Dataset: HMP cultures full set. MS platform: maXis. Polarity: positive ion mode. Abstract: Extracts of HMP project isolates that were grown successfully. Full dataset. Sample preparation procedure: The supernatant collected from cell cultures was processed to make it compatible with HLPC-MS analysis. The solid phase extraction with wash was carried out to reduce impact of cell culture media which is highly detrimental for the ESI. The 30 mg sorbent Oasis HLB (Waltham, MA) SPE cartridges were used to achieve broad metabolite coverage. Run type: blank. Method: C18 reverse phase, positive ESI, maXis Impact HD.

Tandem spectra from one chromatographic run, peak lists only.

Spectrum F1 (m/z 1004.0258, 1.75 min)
83.019|183 132.989|53 247.930|88 265.123|45 267.118|45 269.133|65 454.949|73 514.984|55 539.165|43 541.036|45
692.960|43 715.732|50 716.686|50 759.701|43 762.850|43 800.546|43 877.638|43 896.419|50 927.809|60 943.994|999
944.942|43 945.021|118

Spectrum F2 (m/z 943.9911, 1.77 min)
135.002|20 285.872|19 295.135|20 353.138|20 354.941|20 395.882|23 421.953|28 439.401|25 453.958|25 464.820|19
565.951|18 640.927|24 672.353|34 676.788|18 688.026|26 690.716|33 698.884|19 713.408|18 721.778|19 745.337|29
801.419|30 943.991|999

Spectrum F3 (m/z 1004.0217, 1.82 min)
83.018|68 84.913|59 86.092|76 241.105|65 247.923|82 253.136|62 346.875|76 348.936|73 379.121|53 415.871|62
445.028|65 466.198|71 512.941|71 746.758|88 772.025|76 922.037|85 922.093|56 927.949|79 943.989|999 944.083|118
944.998|250 946.000|59

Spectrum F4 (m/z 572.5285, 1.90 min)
82.024|102 130.997|97 149.014|172 157.021|97 167.023|177 205.013|217 245.937|110 283.120|88 292.892|133 301.180|93
320.155|115 321.898|102 326.976|119 331.988|93 345.060|88 390.802|119 460.160|110 485.790|97 494.968|115 526.503|999
527.023|119 535.526|93

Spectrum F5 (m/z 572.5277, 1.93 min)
130.993|130 176.915|106 216.956|86 218.992|82 238.961|86 277.100|96 281.102|91 298.024|96 311.105|125 319.932|110
329.972|130 403.981|135 411.147|86 418.985|101 434.981|115 443.925|86 456.789|135 478.021|130 494.906|86 526.504|999
526.654|163 566.979|96

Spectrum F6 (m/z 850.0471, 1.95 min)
131.964|68 154.997|97 177.999|97 248.924|77 297.929|68 332.932|70 358.260|72 427.060|75 434.922|63 450.159|89
456.772|72 613.309|65 648.833|68 675.987|70 733.969|68 758.742|65 807.919|87 808.001|999 808.096|94 809.012|111
810.053|101 850.058|99

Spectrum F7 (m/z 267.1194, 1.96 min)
97.064|77 97.109|140 109.104|92 113.963|103 123.081|136 124.085|81 125.063|103 131.001|162 133.066|81 135.079|74
140.069|77 151.029|70 151.106|151 169.082|85 172.087|88 179.103|129 209.118|125 233.121|74 239.054|85 250.116|92
261.060|118 267.121|999

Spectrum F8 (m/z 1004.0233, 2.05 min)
132.988|93 181.084|71 267.115|71 273.136|68 283.352|132 322.904|78 353.157|107 372.829|93 384.198|82 462.847|68
470.452|161 498.508|107 625.815|68 666.711|82 704.953|86 796.785|89 922.021|125 943.888|111 943.998|999 944.987|282
946.007|75 951.418|71

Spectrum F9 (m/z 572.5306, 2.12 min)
98.974|117 167.025|117 209.043|136 245.069|94 245.932|127 247.933|155 319.159|169 425.476|117 442.977|141 468.031|113
485.012|94 486.951|145 507.497|117 515.039|108 518.948|127 524.986|94 526.509|999 526.721|103 527.007|249 527.500|103
547.052|164 567.502|131

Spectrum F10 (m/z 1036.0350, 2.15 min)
101.091|73 115.038|337 169.089|63 181.083|71 250.914|63 266.141|76 303.050|73 383.198|84 413.258|68 526.505|434
526.998|107 527.507|112 543.960|71 547.012|84 557.866|63 565.959|78 662.775|73 860.710|63 922.025|112 923.002|89
943.995|999 945.005|139

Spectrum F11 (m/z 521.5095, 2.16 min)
131.931|52 247.936|58 386.475|129 386.983|52 395.486|455 404.492|108 421.967|55 442.483|339 444.466|52 451.492|621
451.991|186 463.499|52 489.794|58 495.744|56 498.497|999 498.772|115 499.002|153 507.499|896 507.617|68 507.998|197
509.991|118 516.504|105

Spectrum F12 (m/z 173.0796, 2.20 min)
80.944|83 80.993|92 84.094|144 84.960|236 104.011|153 108.988|70 113.100|148 115.955|161 123.045|113 125.983|188
131.082|113 148.979|70 150.015|532 150.945|79 151.011|135 151.035|74 155.104|65 173.079|999

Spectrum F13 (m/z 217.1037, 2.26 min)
97.065|72 101.035|89 110.979|78 123.081|86 131.002|70 133.010|72 133.097|56 133.930|64 140.076|42 144.048|95
145.088|70 149.013|203 155.110|56 157.020|50 157.086|50 167.020|61 173.085|111 178.992|45 195.017|78 200.175|47
205.038|56 217.105|999

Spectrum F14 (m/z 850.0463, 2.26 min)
227.929|161 228.908|99 246.920|90 247.932|114 264.871|75 290.928|99 299.921|129 316.892|81 317.926|138 356.027|96
370.974|75 516.792|81 518.716|75 523.207|78 523.940|111 655.955|144 675.983|188 676.996|93 695.971|123 808.004|999
809.974|93 850.043|150

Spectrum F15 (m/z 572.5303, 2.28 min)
86.972|88 112.990|100 149.012|107 228.902|122 231.056|85 236.961|85 257.920|107 267.076|85 280.828|100 284.195|88
298.984|107 309.984|103 313.923|100 338.979|103 407.040|96 426.873|88 465.006|118 498.501|122 526.506|999 527.005|221
535.527|140 568.027|100

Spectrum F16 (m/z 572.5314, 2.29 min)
131.002|138 149.006|238 155.995|125 167.019|307 225.044|125 229.923|177 245.934|95 253.102|112 254.955|151 274.984|138
297.132|134 323.911|99 376.967|99 420.449|95 431.214|95 437.103|138 502.394|95 526.505|999 527.009|329 535.504|272
545.952|95 547.516|104

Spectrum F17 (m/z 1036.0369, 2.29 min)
115.035|311 140.068|94 153.988|94 185.077|70 240.944|79 401.905|85 468.866|73 507.909|100 526.507|999 527.097|131
527.502|116 528.495|85 550.292|125 573.507|76 658.991|79 730.752|113 768.760|70 922.009|207 922.982|76 943.984|996
944.971|76 945.004|97

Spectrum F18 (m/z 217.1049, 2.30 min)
132.990|87 139.076|42 149.013|130 158.155|54 161.099|54 163.074|81 175.017|91 177.012|269 180.923|60 181.005|75
184.105|60 186.966|97 195.014|45 217.105|999

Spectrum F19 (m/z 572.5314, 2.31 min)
149.017|84 150.916|87 159.018|106 164.990|157 184.947|98 212.909|95 227.927|87 245.934|80 249.908|150 256.122|131
256.959|87 260.807|87 271.937|84 279.992|95 368.905|106 412.041|150 421.293|84 448.949|84 463.973|128 526.509|999
527.005|288 552.258|153

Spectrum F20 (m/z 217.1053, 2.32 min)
79.057|97 84.963|87 121.101|103 122.920|100 128.983|55 139.079|306 144.094|81 146.996|81 152.027|55 155.110|58
165.046|74 167.019|68 171.026|61 171.082|61 183.098|58 184.931|93 195.959|64 213.931|84 217.104|999

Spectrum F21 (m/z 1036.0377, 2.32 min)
115.037|103 239.124|86 270.109|79 316.865|114 411.945|141 414.765|90 436.908|79 526.507|358 526.741|100 527.006|169
530.018|83 536.017|96 677.982|100 747.950|83 833.880|103 842.858|96 903.187|90 921.971|90 940.736|83 943.993|999
944.939|121 944.991|389

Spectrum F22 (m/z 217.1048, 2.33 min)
82.039|73 84.961|119 103.028|110 107.089|55 134.985|105 136.087|82 143.020|137 149.014|128 156.967|96 164.981|64
171.100|78 192.998|105 194.942|73 195.019|73 201.121|137 201.150|124 209.984|82 217.107|999

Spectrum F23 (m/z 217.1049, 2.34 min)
109.023|93 111.081|149 112.985|67 117.071|51 131.005|85 134.983|64 147.025|80 149.014|75 153.001|113 161.009|54
167.015|64 168.067|85 169.972|51 173.053|126 174.955|49 174.992|62 177.003|54 183.103|54 194.945|72 197.120|77
200.122|80 217.106|999

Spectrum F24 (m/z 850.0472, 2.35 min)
137.066|78 228.914|93 234.966|87 245.934|93 256.965|113 299.926|107 328.982|81 364.823|96 411.978|81 427.788|113
431.942|131 453.311|102 477.024|90 543.956|81 675.976|224 720.454|84 807.939|102 807.998|999 808.060|174 808.118|110
809.002|232 850.055|142

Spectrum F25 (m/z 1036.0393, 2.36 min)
115.038|481 130.999|184 149.030|118 153.004|114 167.019|103 221.087|92 431.960|95 492.863|92 526.511|580 526.987|99
535.515|169 542.792|88 547.517|95 677.949|110 699.357|92 767.745|88 789.990|136 828.902|88 924.011|103 943.989|999
944.994|187 947.784|107

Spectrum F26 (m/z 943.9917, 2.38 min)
152.063|41 169.134|50 221.101|39 246.928|67 253.167|53 312.928|48 328.974|71 381.150|53 406.010|46 459.236|39
461.988|53 499.102|53 543.076|37 654.784|42 689.935|39 715.802|37 724.832|46 763.849|51 788.509|51 820.922|39
940.991|39 943.994|999

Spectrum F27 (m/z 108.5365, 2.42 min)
77.001|81 77.998|100 81.066|55 86.007|221 87.004|999 96.009|560 97.010|55 98.942|39 99.949|39 105.017|47
105.029|63

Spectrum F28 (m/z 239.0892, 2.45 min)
83.084|94 105.071|81 108.043|72 111.067|91 137.052|103 140.078|87 143.087|72 144.034|100 147.978|81 153.090|72
155.073|115 163.082|75 163.128|75 183.100|145 193.024|94 205.120|75 212.029|78 221.118|100 221.199|75 225.940|91
229.143|81 239.091|999

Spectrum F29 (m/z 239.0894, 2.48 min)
79.054|82 84.016|79 89.070|69 95.082|82 107.084|38 109.063|54 115.080|92 121.065|49 123.079|46 132.966|72
135.009|59 137.059|51 159.088|79 164.025|67 172.070|61 179.066|44 179.104|64 181.123|77 185.980|44 203.940|46
220.102|51 239.091|999

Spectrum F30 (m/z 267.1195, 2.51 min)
80.027|143 80.949|105 127.036|89 137.059|93 144.091|101 144.983|97 152.064|84 153.037|110 161.091|93 163.117|143
164.157|139 175.113|105 177.011|152 195.093|101 199.023|84 203.085|118 207.140|148 209.076|257 211.092|84 241.007|84
265.139|118 267.121|999
